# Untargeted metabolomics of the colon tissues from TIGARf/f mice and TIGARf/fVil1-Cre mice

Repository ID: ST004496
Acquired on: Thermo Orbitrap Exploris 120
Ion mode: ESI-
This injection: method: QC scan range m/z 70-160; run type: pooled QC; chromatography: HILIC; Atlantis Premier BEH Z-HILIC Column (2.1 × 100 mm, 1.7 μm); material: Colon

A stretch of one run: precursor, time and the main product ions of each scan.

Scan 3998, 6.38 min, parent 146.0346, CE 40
61.988 100
66.010 20
118.016 4
119.024 5
119.036 2
135.072 2
146.036 15

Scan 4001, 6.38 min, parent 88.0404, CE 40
55.336 4
67.671 4
69.024 4
88.040 100

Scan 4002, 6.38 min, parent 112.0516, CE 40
53.286 100

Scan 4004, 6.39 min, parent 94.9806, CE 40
64.155 8
76.970 100
94.981 79

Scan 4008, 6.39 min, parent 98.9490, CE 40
52.978 4
59.014 40
98.949 100

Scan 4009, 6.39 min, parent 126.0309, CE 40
106.387 21
126.031 100

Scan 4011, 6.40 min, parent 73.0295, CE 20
50.278 85
54.167 100
71.223 92

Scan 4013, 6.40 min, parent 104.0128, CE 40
62.239 7
62.417 7
65.433 7
95.483 8
104.013 100

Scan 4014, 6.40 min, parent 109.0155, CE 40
66.010 10
73.055 6
109.016 100

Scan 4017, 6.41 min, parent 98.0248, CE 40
51.877 10
98.025 100

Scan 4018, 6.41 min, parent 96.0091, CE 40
58.838 15
87.395 13
91.066 13
96.009 100

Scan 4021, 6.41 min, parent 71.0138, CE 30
64.032 23
71.014 100

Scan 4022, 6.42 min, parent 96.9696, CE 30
78.959 100
78.965 22
96.970 75

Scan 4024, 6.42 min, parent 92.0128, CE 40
65.015 100
66.010 90
71.885 26

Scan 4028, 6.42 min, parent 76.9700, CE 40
76.970 100
77.329 18

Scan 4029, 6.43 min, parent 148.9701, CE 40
61.988 100
63.993 98
66.010 19
88.940 13

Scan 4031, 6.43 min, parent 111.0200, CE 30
56.605 11
111.020 100

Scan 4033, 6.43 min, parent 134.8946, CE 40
65.015 2
66.010 32
92.025 8
93.021 15
99.926 4
108.032 21
108.040 3
134.895 100

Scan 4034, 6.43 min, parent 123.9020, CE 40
83.019 11
123.902 100

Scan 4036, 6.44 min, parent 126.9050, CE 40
55.141 3
58.555 3
59.014 3
126.905 100

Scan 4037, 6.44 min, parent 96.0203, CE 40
50.274 3
61.424 2
89.761 2
96.020 100

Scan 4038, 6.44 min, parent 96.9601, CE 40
78.959 41
96.960 100

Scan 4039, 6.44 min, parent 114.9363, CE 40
50.966 7
71.014 13
89.007 6
97.932 10
114.935 100

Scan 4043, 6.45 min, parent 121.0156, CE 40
94.018 5
94.024 11
121.016 100

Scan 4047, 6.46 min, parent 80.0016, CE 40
50.361 4
69.691 3
80.002 100

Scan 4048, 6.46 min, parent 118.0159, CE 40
66.010 15
90.010 36
100.926 21
118.016 100

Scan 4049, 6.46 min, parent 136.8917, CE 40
64.021 7
87.888 6
93.035 8
94.982 7
136.892 100

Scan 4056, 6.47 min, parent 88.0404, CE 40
57.941 5
86.363 5
88.040 100

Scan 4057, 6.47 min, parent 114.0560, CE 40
52.401 17
114.056 100

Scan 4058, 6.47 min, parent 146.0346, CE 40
61.988 100
66.010 17
84.110 2
92.013 3
93.020 2
118.016 5
119.024 4
146.036 12

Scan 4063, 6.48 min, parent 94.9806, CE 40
76.970 100
94.981 84

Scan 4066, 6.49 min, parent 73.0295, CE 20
59.237 97
65.848 100

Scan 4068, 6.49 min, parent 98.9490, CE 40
52.626 5
59.014 51
77.688 5
98.949 100

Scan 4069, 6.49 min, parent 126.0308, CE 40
70.023 18
107.035 17
126.031 100

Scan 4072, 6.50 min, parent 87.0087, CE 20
73.985 61
87.009 100

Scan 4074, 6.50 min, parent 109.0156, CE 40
53.283 7
55.598 7
66.010 10
72.852 7
109.016 100

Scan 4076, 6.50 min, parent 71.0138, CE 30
59.479 27
71.014 100

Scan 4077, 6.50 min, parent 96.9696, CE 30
78.959 100
96.970 79

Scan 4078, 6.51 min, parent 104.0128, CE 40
71.835 7
87.736 6
104.013 100

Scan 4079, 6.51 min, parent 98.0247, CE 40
62.056 8
89.317 8
98.025 100

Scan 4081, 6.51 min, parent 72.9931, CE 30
50.409 15
72.993 100

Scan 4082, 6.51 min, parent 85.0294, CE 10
57.993 38
85.030 100

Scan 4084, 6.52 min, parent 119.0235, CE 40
61.988 19
66.010 97
76.970 100
92.013 19
93.021 34
94.981 30

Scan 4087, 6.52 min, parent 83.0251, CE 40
68.002 5
83.025 100

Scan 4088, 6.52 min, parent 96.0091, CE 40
64.288 12
65.572 12
66.881 12
96.009 100

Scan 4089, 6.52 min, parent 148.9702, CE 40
61.988 100
63.993 99
93.021 19
111.979 14

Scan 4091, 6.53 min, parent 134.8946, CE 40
66.010 12
92.025 7
93.021 7
99.926 2
108.032 4
134.895 100

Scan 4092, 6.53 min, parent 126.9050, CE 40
59.014 4
61.989 4
61.993 3
75.057 3
79.914 3
116.141 2
126.905 100

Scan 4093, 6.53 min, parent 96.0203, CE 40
96.009 17
96.020 100

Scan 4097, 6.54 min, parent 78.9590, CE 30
57.295 13
64.224 12
69.417 12
78.959 100

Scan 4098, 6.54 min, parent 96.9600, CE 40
78.959 62
96.960 100
